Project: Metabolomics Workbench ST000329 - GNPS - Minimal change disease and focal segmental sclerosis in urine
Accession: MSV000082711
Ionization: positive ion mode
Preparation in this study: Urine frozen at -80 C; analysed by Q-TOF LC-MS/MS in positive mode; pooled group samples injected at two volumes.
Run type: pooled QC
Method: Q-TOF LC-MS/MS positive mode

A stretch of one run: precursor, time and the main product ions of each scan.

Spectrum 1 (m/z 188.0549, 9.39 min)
<mz>54.933 63.928 86.966 92.046 93.057 93.104 106.063 117.932 118.857 129.154 171.832 172.184</mz>
<intensity>0.11 0.10 0.16 0.31 1.00 0.11 0.83 0.11 0.09 0.10 0.10 0.31</intensity>

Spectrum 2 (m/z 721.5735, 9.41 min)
<mz>59.061 116.974 133.081 259.290 347.302 397.272 683.402 721.577</mz>
<intensity>0.35 0.04 0.05 0.04 0.08 0.94 0.06 1.00</intensity>

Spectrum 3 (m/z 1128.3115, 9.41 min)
<mz>152.159 207.036 221.085 221.112 281.052 295.099 340.947 341.048 355.073 356.080 369.120 369.162 415.035 429.087 430.082 503.101 934.207 1128.305</mz>
<intensity>0.13 0.14 0.38 0.19 0.68 0.27 0.08 0.17 0.61 0.10 0.11 0.08 0.09 0.83 0.09 0.68 0.10 1.00</intensity>

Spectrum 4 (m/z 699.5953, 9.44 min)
<mz>73.024 89.005 97.105 105.001 119.002 121.913 123.009 135.099 227.148 272.806 305.329 311.292 325.316 357.266 429.315 429.403 513.290 603.015</mz>
<intensity>0.45 0.16 0.21 1.00 0.15 0.15 0.25 0.34 0.22 0.26 0.12 0.31 0.14 0.32 0.35 0.12 0.13 0.15</intensity>

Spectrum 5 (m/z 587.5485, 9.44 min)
<mz>78.971 89.059 118.139 133.127 146.025 151.179 180.110 196.058 277.192 324.912 333.114 359.133 388.979 416.422 480.200 484.132 508.755 587.545</mz>
<intensity>0.06 0.09 0.06 0.06 0.06 0.11 0.07 0.12 0.06 0.07 0.06 0.06 0.06 0.14 0.08 0.06 0.06 1.00</intensity>

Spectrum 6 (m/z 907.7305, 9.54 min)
<mz>45.044 157.804 226.958 238.997 261.237 306.234 311.300 348.651 384.393 386.338 393.094 483.463 491.377 617.787 721.986 773.115 880.979 886.142</mz>
<intensity>1.00 0.05 0.12 0.23 0.13 0.05 0.09 0.05 0.05 0.05 0.12 0.05 0.06 0.06 0.05 0.05 0.06 0.06</intensity>

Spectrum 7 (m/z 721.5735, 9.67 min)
<mz>59.056 139.872 190.865 197.897 211.873 397.051 397.278 398.269 398.851 405.221 412.451 463.340 472.888 493.938 497.174 537.698 580.571 721.581</mz>
<intensity>0.06 0.06 0.06 0.06 0.15 0.08 0.66 0.15 0.12 0.07 0.06 0.06 0.06 0.06 0.06 0.05 0.09 1.00</intensity>

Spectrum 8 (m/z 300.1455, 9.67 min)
<mz>45.030 45.051 82.908 87.060 87.081 93.056 93.904 106.063 120.967 140.070 175.179 229.995 282.147 294.900 300.146</mz>
<intensity>0.26 0.10 0.09 0.23 0.14 0.14 0.10 0.41 0.09 0.24 0.13 0.09 0.09 0.09 1.00</intensity>

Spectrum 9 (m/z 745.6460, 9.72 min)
<mz>51.952 55.073 67.053 249.252 278.895 278.935 305.068 329.936 377.309 408.697 419.334 486.169 529.779 587.805 592.522 685.461 709.446 745.635</mz>
<intensity>0.05 0.05 0.05 0.04 0.12 0.07 0.04 0.05 0.11 0.05 0.05 0.04 0.04 0.06 0.05 0.05 0.05 1.00</intensity>

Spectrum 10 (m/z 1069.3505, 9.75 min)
<mz>207.035 207.067 221.086 222.077 282.061 292.056 295.109 309.893 352.891 369.120 369.240 369.361 370.134 419.745 445.141 772.108 864.651 984.980</mz>
<intensity>0.20 0.09 0.20 0.13 0.08 0.08 0.63 0.08 0.13 1.00 0.09 0.09 0.13 0.10 0.13 0.15 0.08 0.10</intensity>

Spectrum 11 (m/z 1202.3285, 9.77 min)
<mz>73.045 85.098 138.070 147.067 221.084 281.044 281.106 295.098 355.070 369.122 429.100 479.092 503.103 503.156 804.769 860.654 1085.832 1184.466</mz>
<intensity>0.39 0.14 0.12 0.19 0.95 0.71 0.13 0.18 1.00 0.27 0.40 0.29 0.80 0.27 0.16 0.35 0.27 0.19</intensity>

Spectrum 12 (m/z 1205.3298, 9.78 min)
<mz>73.050 221.080 222.077 281.050 355.063 356.071 357.044 357.078 370.120 429.091 430.090 431.083 461.103 504.107 505.119 579.146 1105.131 1188.284</mz>
<intensity>0.28 0.89 0.40 0.53 0.75 0.61 0.28 0.35 0.47 1.00 0.63 0.56 0.31 0.35 0.28 0.22 0.24 0.33</intensity>

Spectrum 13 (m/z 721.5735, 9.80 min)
<mz>59.061 182.220 267.109 296.284 327.811 333.367 347.290 397.281 397.385 399.667 462.130 486.334 499.354 538.271 538.632 590.440 653.424 721.571</mz>
<intensity>0.47 0.04 0.04 0.05 0.03 0.04 0.14 0.60 0.06 0.04 0.04 0.05 0.04 0.04 0.04 0.10 0.04 1.00</intensity>

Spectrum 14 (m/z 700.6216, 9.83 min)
<mz>73.027 89.016 104.997 107.019 115.019 143.017 143.100 161.028 233.855 255.916 278.267 357.278 376.285 413.303 419.427 429.283 505.701 652.761</mz>
<intensity>0.21 0.07 0.12 0.05 0.25 1.00 0.05 0.17 0.05 0.05 0.09 0.11 0.09 0.18 0.05 0.06 0.06 0.06</intensity>

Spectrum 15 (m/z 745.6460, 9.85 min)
<mz>70.011 123.984 216.191 247.803 267.128 288.937 376.292 377.306 377.350 409.417 415.683 446.097 497.352 503.740 576.841 664.466 737.798 745.637</mz>
<intensity>0.03 0.04 0.03 0.04 0.04 0.08 0.12 0.16 0.08 0.04 0.03 0.04 0.05 0.03 0.03 0.04 0.03 1.00</intensity>

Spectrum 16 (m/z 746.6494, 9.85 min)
<mz>158.172 227.285 297.290 332.392 333.186 353.208 383.998 400.941 421.144 463.299 514.044 522.686 589.323 625.260 657.058 675.379 697.804 746.643</mz>
<intensity>0.03 0.03 0.04 0.04 0.05 0.04 0.04 0.04 0.03 0.04 0.04 0.04 0.04 0.03 0.04 0.04 0.04 1.00</intensity>

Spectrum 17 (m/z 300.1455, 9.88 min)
<mz>62.886 81.895 89.056 106.071 177.047 179.909 223.749 233.953 265.198 290.155 300.143</mz>
<intensity>0.07 0.11 0.23 0.54 0.19 0.30 0.08 0.08 0.09 0.08 1.00</intensity>

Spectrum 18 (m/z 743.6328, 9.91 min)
<mz>60.078 73.101 77.078 94.937 113.949 144.979 195.175 298.134 375.287 386.738 434.155 463.391 489.043 503.933 535.037 618.330 691.340 743.628</mz>
<intensity>0.23 0.09 0.09 0.08 0.08 0.09 0.08 0.08 0.34 0.09 0.11 0.09 0.20 0.15 0.08 0.08 0.08 1.00</intensity>

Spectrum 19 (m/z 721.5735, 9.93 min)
<mz>100.108 157.891 171.833 189.167 299.217 347.286 390.870 391.282 397.272 397.394 399.056 406.286 461.033 538.018 551.373 620.273 634.252 721.578</mz>
<intensity>0.05 0.04 0.05 0.05 0.04 0.10 0.08 0.04 0.42 0.05 0.04 0.06 0.04 0.04 0.05 0.05 0.04 1.00</intensity>

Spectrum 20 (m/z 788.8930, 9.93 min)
<mz>185.076 185.114 237.035 325.153 391.930 398.462 458.772 467.027 551.142 584.356 587.708 603.001 612.316 683.450 708.972 762.277 784.399 788.885</mz>
<intensity>0.10 0.05 0.09 0.04 0.05 0.05 0.10 0.06 0.04 0.05 0.05 0.05 0.05 0.05 0.04 0.05 0.04 1.00</intensity>

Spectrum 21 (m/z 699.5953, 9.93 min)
<mz>49.985 58.991 59.018 69.071 71.088 85.099 89.005 104.999 111.114 143.028 262.752 326.979 380.133 429.311 530.993 629.621 662.262 699.597</mz>
<intensity>0.14 0.16 0.15 0.14 0.30 0.45 0.48 1.00 0.29 0.13 0.12 0.13 0.19 0.18 0.11 0.11 0.15 0.19</intensity>

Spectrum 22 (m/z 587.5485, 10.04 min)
<mz>45.033 94.060 134.176 171.044 177.111 203.208 209.171 242.759 353.266 404.411 423.164 425.045 453.331 477.256 484.195 499.238 527.459 587.547</mz>
<intensity>0.16 0.08 0.08 0.07 0.40 0.07 0.07 0.09 0.20 0.07 0.06 0.06 0.07 0.07 0.06 0.06 0.10 1.00</intensity>

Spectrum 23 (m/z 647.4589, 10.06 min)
<mz>82.946 86.876 100.111 117.901 165.087 192.082 217.109 241.810 246.097 302.805 345.170 347.158 412.038 415.097 419.968 476.381 539.459 647.453</mz>
<intensity>0.11 0.04 0.15 0.03 0.04 0.09 0.03 0.08 0.03 0.03 0.11 0.04 0.03 0.04 0.03 0.05 0.03 1.00</intensity>

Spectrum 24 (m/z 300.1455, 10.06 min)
<mz>45.033 84.090 89.055 101.126 106.069 115.093 115.115 118.999 125.092 151.992 156.932 229.264 252.086 273.094 276.197 282.198</mz>
<intensity>1.00 0.21 0.83 0.13 0.59 0.16 0.22 0.23 0.11 0.11 0.11 0.10 0.69 0.11 0.11 0.21</intensity>

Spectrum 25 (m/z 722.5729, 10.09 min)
<mz>59.063 60.081 216.116 220.770 288.904 391.384 397.273 398.278 400.070 400.149 411.990 424.843 480.711 557.749 607.400 689.635 704.693 722.575</mz>
<intensity>0.39 0.19 0.08 0.08 0.08 0.09 0.77 0.77 0.13 0.08 0.08 0.16 0.13 0.21 0.08 0.16 0.09 1.00</intensity>

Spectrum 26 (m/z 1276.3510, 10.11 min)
<mz>147.068 221.079 281.048 295.100 355.064 355.126 397.268 429.094 430.086 503.107 504.048 574.552 626.792 818.566 921.071 968.432 1047.807 1076.660</mz>
<intensity>0.40 0.89 0.26 0.33 0.86 0.23 0.13 0.87 0.32 1.00 0.17 0.13 0.11 0.13 0.13 0.17 0.18 0.32</intensity>

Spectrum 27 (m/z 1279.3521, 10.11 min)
<mz>221.080 222.079 281.049 295.111 296.095 355.069 356.067 357.064 429.078 430.094 431.099 432.081 503.102 504.107 505.106 506.109 749.976 867.075</mz>
<intensity>0.64 0.42 0.67 0.20 0.19 1.00 0.66 0.33 0.56 0.56 0.38 0.19 0.50 0.61 0.19 0.38 0.30 0.29</intensity>

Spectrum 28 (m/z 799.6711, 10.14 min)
<mz>135.036 210.829 213.985 229.978 298.065 309.287 311.381 314.042 342.915 366.727 458.852 464.357 486.399 509.494 631.322 699.156 731.802 799.682</mz>
<intensity>0.08 0.06 0.05 0.06 0.06 0.12 0.06 0.06 0.05 0.05 0.05 0.05 0.17 0.05 0.06 0.06 0.06 1.00</intensity>

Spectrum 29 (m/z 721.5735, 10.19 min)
<mz>59.060 208.252 273.275 347.287 347.354 369.361 369.449 397.269 398.129 410.441 433.794 509.406 539.564 543.079 555.018 560.047 698.842 721.578</mz>
<intensity>0.27 0.05 0.05 0.17 0.10 0.21 0.06 0.43 0.10 0.09 0.07 0.09 0.05 0.05 0.06 0.10 0.10 1.00</intensity>

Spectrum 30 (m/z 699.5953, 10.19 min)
<mz>57.068 71.085 83.088 85.102 97.103 105.002 107.019 113.129 143.013 153.162 159.007 163.103 311.288 357.298 429.301 443.373 445.343 569.346</mz>
<intensity>1.00 0.64 0.55 0.26 0.87 0.94 0.43 0.29 0.18 0.34 0.46 0.34 0.19 0.13 0.58 0.28 0.14 0.17</intensity>

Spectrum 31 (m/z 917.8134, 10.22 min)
<mz>101.097 168.113 168.135 442.368 451.194 451.804 471.429 472.452 499.432 500.427 500.486 584.563 671.719 674.051 717.615 758.696 759.678 759.740</mz>
<intensity>0.18 0.16 0.14 0.12 0.21 0.13 0.21 0.23 0.28 1.00 0.27 0.25 0.20 0.14 0.12 0.16 0.15 0.14</intensity>

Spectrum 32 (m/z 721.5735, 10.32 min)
<mz>45.043 55.032 59.064 265.890 316.746 396.884 397.274 397.465 398.863 409.417 546.646 562.485 587.192 600.462 659.825 681.756 685.358 721.575</mz>
<intensity>0.08 0.11 0.17 0.06 0.06 0.05 0.96 0.06 0.05 0.06 0.05 0.06 0.09 0.05 0.05 0.11 0.07 1.00</intensity>

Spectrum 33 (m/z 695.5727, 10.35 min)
<mz>70.917 107.090 168.059 172.143 201.999 247.010 250.731 308.258 308.854 327.229 327.384 488.060 558.719 584.550 625.033 632.743 665.177 695.577</mz>
<intensity>0.04 0.03 0.03 0.03 0.03 0.03 0.03 0.06 0.07 0.32 0.04 0.03 0.03 0.03 0.13 0.03 0.03 1.00</intensity>

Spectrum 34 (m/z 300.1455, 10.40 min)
<mz>43.055 45.038 106.010 106.069 111.082 111.107 118.996 135.865 142.027 163.931 172.105 172.130 187.846 248.855 251.206 300.144</mz>
<intensity>0.19 0.21 0.10 0.26 0.31 0.07 0.14 0.07 0.06 0.08 0.06 0.08 0.10 0.08 0.07 1.00</intensity>

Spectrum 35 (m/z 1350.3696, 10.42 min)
<mz>221.086 281.044 281.082 281.136 295.101 340.999 355.072 375.057 407.481 429.089 442.957 503.105 527.474 622.836 651.151 747.457 947.172 1064.135</mz>
<intensity>0.24 0.49 0.19 0.14 0.12 0.11 1.00 0.15 0.12 0.58 0.12 0.65 0.31 0.15 0.18 0.12 0.33 0.19</intensity>

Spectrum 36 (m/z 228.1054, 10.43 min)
<mz>58.075 67.053 67.076 68.978 93.073 98.100 106.058 139.939 144.129 175.917 185.155 186.058 186.118 186.859 203.233 205.105 211.099 223.989</mz>
<intensity>0.73 0.58 0.16 0.41 0.13 0.15 0.39 0.12 0.11 0.22 0.14 1.00 0.22 0.12 0.11 0.11 0.69 0.11</intensity>

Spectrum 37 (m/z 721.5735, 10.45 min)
<mz>53.936 57.078 59.058 87.037 169.171 216.920 229.187 254.017 289.249 347.289 347.335 380.931 397.275 433.112 459.762 492.560 586.896 721.581</mz>
<intensity>0.06 0.06 0.42 0.15 0.06 0.06 0.11 0.07 0.08 0.19 0.09 0.11 0.54 0.07 0.06 0.06 0.07 1.00</intensity>

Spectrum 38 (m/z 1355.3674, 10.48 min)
<mz>147.069 225.073 281.048 282.043 282.081 342.009 356.071 357.071 358.077 429.093 431.081 433.076 504.098 505.097 507.121 653.144 764.934 954.781</mz>
<intensity>0.19 0.23 0.42 0.19 0.26 0.21 0.15 0.38 0.32 0.25 1.00 0.26 0.27 0.19 0.17 0.20 0.19 0.16</intensity>

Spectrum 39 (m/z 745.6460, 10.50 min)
<mz>143.936 180.125 180.154 195.047 285.094 292.989 300.962 303.314 305.088 377.293 377.338 462.402 473.836 509.299 633.012 641.466 707.442 745.638</mz>
<intensity>0.15 0.12 0.08 0.08 0.12 0.07 0.16 0.11 0.09 0.60 0.20 0.10 0.14 0.09 0.08 0.26 0.17 1.00</intensity>

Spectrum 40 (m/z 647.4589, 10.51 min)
<mz>133.930 244.981 278.209 290.996 311.198 362.056 401.814 429.760 447.359 498.774 499.046 499.199 571.056 588.905 599.252 647.459</mz>
<intensity>0.04 0.05 0.06 0.11 0.05 0.04 0.05 0.04 0.05 1.00 0.05 0.05 0.10 0.04 0.04 0.79</intensity>

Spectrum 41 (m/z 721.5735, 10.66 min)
<mz>45.938 57.073 59.057 59.072 158.801 270.887 309.095 327.010 397.279 397.831 398.290 398.339 580.529 663.458 668.630 695.046 704.758 721.576</mz>
<intensity>0.04 0.09 0.11 0.05 0.04 0.04 0.04 0.04 0.47 0.04 0.12 0.04 0.08 0.16 0.05 0.04 0.06 1.00</intensity>

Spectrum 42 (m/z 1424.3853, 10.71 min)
<mz>150.091 221.076 281.034 295.105 295.195 355.065 429.091 429.146 498.584 503.118 550.831 577.102 651.144 651.219 704.847 1051.477 1079.559 1170.496</mz>
<intensity>0.24 0.56 0.23 0.41 0.17 0.78 1.00 0.30 0.20 0.38 0.34 0.18 0.32 0.20 0.17 0.18 0.18 0.33</intensity>

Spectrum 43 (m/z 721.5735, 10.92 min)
<mz>59.063 60.066 235.185 235.212 237.188 247.152 279.260 347.282 397.267 397.327 424.310 451.876 589.030 642.862 657.185 659.733 719.425 721.564</mz>
<intensity>0.20 0.08 0.06 0.04 0.06 0.12 0.04 0.05 0.44 0.09 0.05 0.04 0.04 0.04 0.04 0.05 0.07 1.00</intensity>

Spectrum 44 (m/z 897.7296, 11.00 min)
<mz>85.028 198.002 220.840 224.066 296.933 323.010 409.973 413.337 427.841 528.072 549.793 558.872 633.771 717.515 829.711 844.637 855.203 897.734</mz>
<intensity>0.14 0.04 0.05 0.03 0.03 0.03 0.06 0.05 0.03 0.03 0.03 0.03 0.04 0.03 0.03 0.03 0.03 1.00</intensity>

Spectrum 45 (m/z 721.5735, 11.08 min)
<mz>59.063 60.089 62.954 100.957 184.070 313.971 355.225 366.134 370.338 397.271 472.976 525.541 566.390 580.538 580.602 621.056 632.423 721.573</mz>
<intensity>0.09 0.08 0.10 0.08 0.08 0.08 0.07 0.09 0.09 0.63 0.07 0.07 0.09 0.20 0.10 0.26 0.08 1.00</intensity>

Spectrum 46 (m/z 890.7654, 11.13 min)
<mz>202.817 305.992 409.930 462.526 510.611 566.841 567.360 578.490 591.526 602.787 699.293 731.207 731.260 822.498 824.029 849.353 889.180 890.759</mz>
<intensity>0.01 0.01 0.02 0.01 0.01 0.01 0.01 0.01 0.02 0.01 0.01 0.01 0.01 0.02 0.01 0.01 0.01 1.00</intensity>

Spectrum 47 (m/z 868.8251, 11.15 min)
<mz>581.543 582.549 582.677 583.557 584.561</mz>
<intensity>0.42 1.00 0.05 0.14 0.39</intensity>

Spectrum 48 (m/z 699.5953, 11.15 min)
<mz>67.946 71.087 83.097 85.107 99.113 104.999 107.021 111.110 123.012 143.022 153.042 153.157 311.287 338.185 357.283 375.313 416.256 699.588</mz>
<intensity>0.27 1.00 0.17 0.30 0.19 0.49 0.14 0.19 0.51 0.16 0.19 0.13 0.16 0.22 0.25 0.12 0.23 0.52</intensity>

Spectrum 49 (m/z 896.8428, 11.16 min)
<mz>45.045 98.961 129.831 154.845 257.969 489.503 619.556 626.496 703.512 761.704</mz>
<intensity>1.00 0.06 0.06 0.05 0.04 0.10 0.04 0.05 0.06 0.04</intensity>

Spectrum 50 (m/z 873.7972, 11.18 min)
<mz>96.088 96.112 121.097 184.063 350.433 583.564 584.538 585.544 585.661 586.575 587.569 587.641 588.571 603.509 604.526 611.762 761.261 792.044</mz>
<intensity>0.13 0.07 0.17 0.12 0.06 0.64 0.41 1.00 0.10 0.17 0.42 0.09 0.12 0.09 0.07 0.12 0.07 0.06</intensity>

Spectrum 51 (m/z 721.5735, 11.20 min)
<mz>42.985 59.058 92.093 234.012 278.926 317.226 346.959 385.812 397.271 421.064 447.488 487.310 530.547 560.585 580.526 605.696 663.412 721.583</mz>
<intensity>0.06 0.31 0.06 0.11 0.08 0.10 0.08 0.13 0.68 0.06 0.08 0.06 0.09 0.16 0.20 0.06 0.06 1.00</intensity>

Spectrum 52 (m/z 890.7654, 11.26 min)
<mz>162.874 169.890 213.213 264.282 285.303 385.249 523.457 550.858 560.785 591.536 592.557 603.543 603.600 619.544 620.567 762.944 779.551 890.771</mz>
<intensity>0.03 0.03 0.03 0.06 0.04 0.04 0.04 0.05 0.12 0.16 0.04 0.06 0.07 0.05 0.05 0.04 0.04 1.00</intensity>

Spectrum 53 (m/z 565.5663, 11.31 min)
<mz>67.076 187.035 190.056 211.839 238.044 239.153 282.284 293.826 299.302 299.355 309.340 310.290 327.335 412.655 494.411 517.041 535.343 554.383</mz>
<intensity>0.13 0.11 0.32 0.17 0.14 0.10 1.00 0.10 0.55 0.13 0.12 0.88 0.27 0.12 0.12 0.12 0.11 0.19</intensity>

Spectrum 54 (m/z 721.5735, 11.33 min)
<mz>59.060 134.124 146.185 160.842 200.093 234.786 238.169 312.325 347.291 357.394 397.273 576.744 580.514 630.977 647.396 689.590 698.215 721.583</mz>
<intensity>0.26 0.08 0.07 0.07 0.08 0.07 0.07 0.08 0.14 0.06 0.44 0.07 0.12 0.07 0.07 0.07 0.12 1.00</intensity>

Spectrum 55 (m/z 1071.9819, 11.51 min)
<mz>81.071 123.114 135.110 149.130 161.144 205.188 217.192 266.276 285.263 367.334 367.408 419.380 517.773 734.719 786.717 896.962 1026.900 1055.118</mz>
<intensity>0.07 0.13 0.13 0.08 0.06 0.07 0.10 0.10 0.13 1.00 0.15 0.09 0.06 0.06 0.08 0.07 0.06 0.17</intensity>

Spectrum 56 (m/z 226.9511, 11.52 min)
<mz>90.985 95.919 106.064 123.044 136.912 145.151 174.010 193.773 206.902</mz>
<intensity>0.40 0.36 0.82 1.00 0.27 0.28 0.28 0.32 0.39</intensity>

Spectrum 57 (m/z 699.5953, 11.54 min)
<mz>71.088 73.027 85.100 99.119 99.972 105.004 105.042 105.994 107.019 113.134 123.011 141.165 143.012 352.258 404.995 410.837 467.413 699.605</mz>
<intensity>0.45 0.12 0.36 0.14 0.12 1.00 0.11 0.16 0.16 0.17 0.13 0.28 0.12 0.11 0.18 0.17 0.18 0.28</intensity>

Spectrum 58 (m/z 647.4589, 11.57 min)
<mz>41.978 140.055 164.114 221.990 278.119 289.003 341.342 369.051 388.017 440.767 441.279 449.167 459.663 512.831 520.678 593.948 643.882 647.460</mz>
<intensity>0.06 0.06 0.10 0.06 0.08 0.07 0.07 0.06 0.10 0.08 0.07 0.09 0.08 0.08 0.06 0.08 0.08 1.00</intensity>

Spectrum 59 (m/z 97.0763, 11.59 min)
<mz>45.989 52.829 56.049 60.629 63.397 97.073</mz>
<intensity>0.11 0.13 1.00 0.11 0.12 0.52</intensity>

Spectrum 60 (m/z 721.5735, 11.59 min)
<mz>59.063 83.081 123.116 145.103 159.119 159.172 215.170 295.008 301.097 307.249 312.146 367.325 381.713 397.279 421.488 464.380 678.027 721.572</mz>
<intensity>0.46 0.18 0.15 0.05 0.17 0.05 0.20 0.06 0.26 0.06 0.10 0.28 0.07 0.67 0.05 0.06 0.06 1.00</intensity>

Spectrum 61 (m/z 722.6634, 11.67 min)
<mz>59.059 62.021 71.089 173.124 177.160 193.044 205.188 242.201 285.258 340.283 367.337 369.353 369.402 369.449 397.263 398.281 399.948 722.666</mz>
<intensity>0.60 0.10 0.26 0.12 0.17 0.15 0.11 0.10 0.16 0.09 1.00 0.08 0.11 0.09 0.22 0.38 0.13 0.22</intensity>

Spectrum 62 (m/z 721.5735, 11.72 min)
<mz>59.058 269.753 332.968 347.284 351.316 388.740 391.127 394.113 394.880 397.272 428.286 445.666 517.008 548.607 607.383 621.575 721.578</mz>
<intensity>0.38 0.06 0.05 0.07 0.04 0.04 0.06 0.08 0.07 1.00 0.07 0.08 0.05 0.05 0.11 0.05 0.75</intensity>

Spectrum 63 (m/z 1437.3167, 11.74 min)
<mz>361.308 362.306 729.651 730.656</mz>
<intensity>0.73 0.08 1.00 0.52</intensity>

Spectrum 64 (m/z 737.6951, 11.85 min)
<mz>81.068 85.097 109.095 134.922 191.175 223.215 229.200 255.198 288.279 367.322 369.355 382.335 389.310 408.371 409.359 515.468 557.987 737.693</mz>
<intensity>0.34 0.17 0.25 0.23 0.13 0.18 0.23 0.16 0.13 0.16 0.36 0.25 0.25 0.27 0.18 0.14 0.13 1.00</intensity>

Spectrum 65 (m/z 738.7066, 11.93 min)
<mz>71.082 97.099 109.097 121.098 135.111 151.019 161.131 171.120 179.817 187.147 217.187 273.261 275.269 307.260 369.351 383.364 667.619 720.730</mz>
<intensity>0.08 0.14 0.09 0.07 0.15 0.14 0.14 0.09 0.09 0.08 0.07 0.07 0.07 0.18 0.24 1.00 0.08 0.06</intensity>

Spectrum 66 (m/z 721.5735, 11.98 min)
<mz>59.058 138.046 156.198 183.190 249.208 249.251 281.835 281.894 379.213 397.274 397.362 399.792 399.975 479.456 517.329 580.543 687.855 721.568</mz>
<intensity>0.46 0.09 0.07 0.05 0.09 0.05 0.22 0.07 0.15 0.84 0.07 0.05 0.11 0.06 0.10 0.15 0.05 1.00</intensity>

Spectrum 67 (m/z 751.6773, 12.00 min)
<mz>45.044 45.058 196.059 207.159 217.191 291.888 321.230 369.350 391.120 519.055 571.555 579.545 581.474 614.336 653.541 729.013 749.066 751.671</mz>
<intensity>0.18 0.12 0.07 0.04 0.07 0.03 0.07 0.26 0.04 0.08 0.04 0.07 0.05 0.04 0.05 0.04 0.08 1.00</intensity>

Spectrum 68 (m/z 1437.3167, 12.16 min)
<mz>42.963 79.099 171.219 241.292 371.878 503.522 729.644 729.728 730.649 730.838 731.152 731.646 782.357 905.392 1161.377</mz>
<intensity>0.18 0.04 0.04 0.05 0.06 0.05 0.60 0.15 1.00 0.05 0.06 0.07 0.04 0.06 0.04</intensity>

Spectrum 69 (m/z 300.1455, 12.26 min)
<mz>59.059 69.948 106.066 106.117 136.896 143.172 218.122 236.081 282.137 300.144</mz>
<intensity>0.15 0.04 0.45 0.04 0.04 0.04 0.05 0.06 0.04 1.00</intensity>

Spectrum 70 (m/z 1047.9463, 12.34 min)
<mz>81.067 137.134 147.110 149.127 153.162 161.135 162.134 189.159 369.350 370.357 371.359 372.354 1030.977 1047.935</mz>
<intensity>0.07 0.04 0.04 0.05 0.07 0.08 0.11 0.04 0.76 1.00 0.40 0.04 0.07 0.34</intensity>

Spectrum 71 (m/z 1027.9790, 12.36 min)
<mz>81.068 219.212 287.272 355.343 369.347 681.666 695.704 739.692 983.988 984.987 1027.973</mz>
<intensity>0.04 0.05 0.05 0.05 0.10 0.05 0.23 0.15 1.00 0.07 0.49</intensity>

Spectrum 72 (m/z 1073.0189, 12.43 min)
<mz>45.044 45.066 236.752 369.372 402.081 428.011 485.421 508.120 615.643 677.801 788.276 1073.022</mz>
<intensity>1.00 0.12 0.06 0.05 0.04 0.05 0.06 0.05 0.05 0.06 0.11 0.10</intensity>

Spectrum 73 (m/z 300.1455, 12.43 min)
<mz>74.964 93.062 106.064 106.111 151.030 165.038 166.070 198.100 244.071 258.096 270.097 270.134 271.087 282.144 300.145</mz>
<intensity>0.05 0.08 1.00 0.07 0.06 0.07 0.06 0.07 0.13 0.17 0.19 0.06 0.13 0.05 0.92</intensity>

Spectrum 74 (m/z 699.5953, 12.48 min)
<mz>41.041 57.072 69.072 71.086 73.031 85.100 97.098 105.002 107.016 123.011 125.134 171.093 253.301 269.281 296.180 325.308 429.312 487.422</mz>
<intensity>0.11 0.26 0.15 0.33 0.15 0.10 0.10 1.00 0.19 0.46 0.18 0.11 0.07 0.07 0.09 0.10 0.25 0.07</intensity>
